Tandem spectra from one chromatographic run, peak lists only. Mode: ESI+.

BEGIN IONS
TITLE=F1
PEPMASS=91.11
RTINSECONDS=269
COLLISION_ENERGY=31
58.03 82
59.07 529
61.69 657
63.22 167
72.07 999
73.09 525
91.08 160
END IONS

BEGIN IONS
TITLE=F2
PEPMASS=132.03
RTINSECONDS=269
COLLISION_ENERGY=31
86.10 999
113.05 24
114.06 25
END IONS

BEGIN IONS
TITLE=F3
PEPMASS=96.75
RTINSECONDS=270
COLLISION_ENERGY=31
55.17 999
67.18 121
69.23 808
79.20 651
97.07 142
END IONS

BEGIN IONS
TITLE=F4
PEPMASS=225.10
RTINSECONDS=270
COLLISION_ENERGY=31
119.10 70
133.13 999
134.20 88
161.09 416
162.14 40
165.08 108
174.10 246
175.12 25
177.04 20
179.08 24
189.07 55
192.15 37
207.10 563
208.19 62
END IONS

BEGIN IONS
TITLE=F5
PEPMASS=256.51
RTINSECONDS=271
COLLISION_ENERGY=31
130.19 185
135.13 116
148.95 131
194.09 213
199.07 402
210.10 274
211.12 454
213.00 363
215.09 110
224.02 240
224.92 695
227.11 518
228.11 155
229.05 308
237.07 194
238.10 632
239.07 999
240.23 134
242.03 129
242.94 171
246.88 116
256.18 248
END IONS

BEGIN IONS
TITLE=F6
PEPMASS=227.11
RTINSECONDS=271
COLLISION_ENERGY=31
119.13 63
120.19 58
133.14 858
134.16 999
135.21 54
161.15 300
162.17 477
163.15 41
165.23 34
166.11 108
167.13 57
174.15 117
175.11 259
178.14 26
180.07 47
190.07 82
191.10 35
193.08 47
195.10 43
208.07 697
209.12 700
210.08 44
END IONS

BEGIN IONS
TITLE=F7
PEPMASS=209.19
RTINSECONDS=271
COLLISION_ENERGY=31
133.23 146
134.13 999
135.12 253
END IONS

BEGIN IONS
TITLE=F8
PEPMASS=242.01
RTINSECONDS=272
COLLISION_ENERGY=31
225.11 999
END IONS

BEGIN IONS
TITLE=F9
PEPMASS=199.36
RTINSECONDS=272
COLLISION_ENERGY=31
72.02 30
74.11 999
75.18 29
100.14 362
117.18 88
124.14 25
153.98 37
166.97 162
181.06 50
END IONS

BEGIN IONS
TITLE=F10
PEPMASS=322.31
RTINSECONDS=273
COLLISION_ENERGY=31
142.15 39
152.08 88
161.11 53
164.08 24
181.16 22
193.11 116
217.15 22
259.16 191
263.23 39
276.21 999
277.18 95
278.19 157
287.09 35
304.36 44
305.16 102
END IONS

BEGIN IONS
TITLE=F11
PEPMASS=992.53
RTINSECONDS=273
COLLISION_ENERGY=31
690.87 105
764.57 189
772.89 123
775.88 999
813.74 109
824.88 129
828.63 128
855.96 172
879.79 164
884.49 556
901.62 202
910.58 140
940.22 440
944.83 102
948.92 242
950.52 122
963.18 236
974.12 166
975.94 121
977.70 133
978.72 855
979.98 683
END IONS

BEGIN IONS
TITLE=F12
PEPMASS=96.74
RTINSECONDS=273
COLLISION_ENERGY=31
55.14 999
68.19 20
69.16 484
79.11 515
END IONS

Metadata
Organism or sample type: Rattus norvegicus
Acquired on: Thermo Q Exactive Orbitrap
Method: positive mode, reversed phase C18-PFP
Material: brain tissue
Sample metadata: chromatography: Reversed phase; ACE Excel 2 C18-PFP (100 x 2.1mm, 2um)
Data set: Cocaine administration and withdrawal
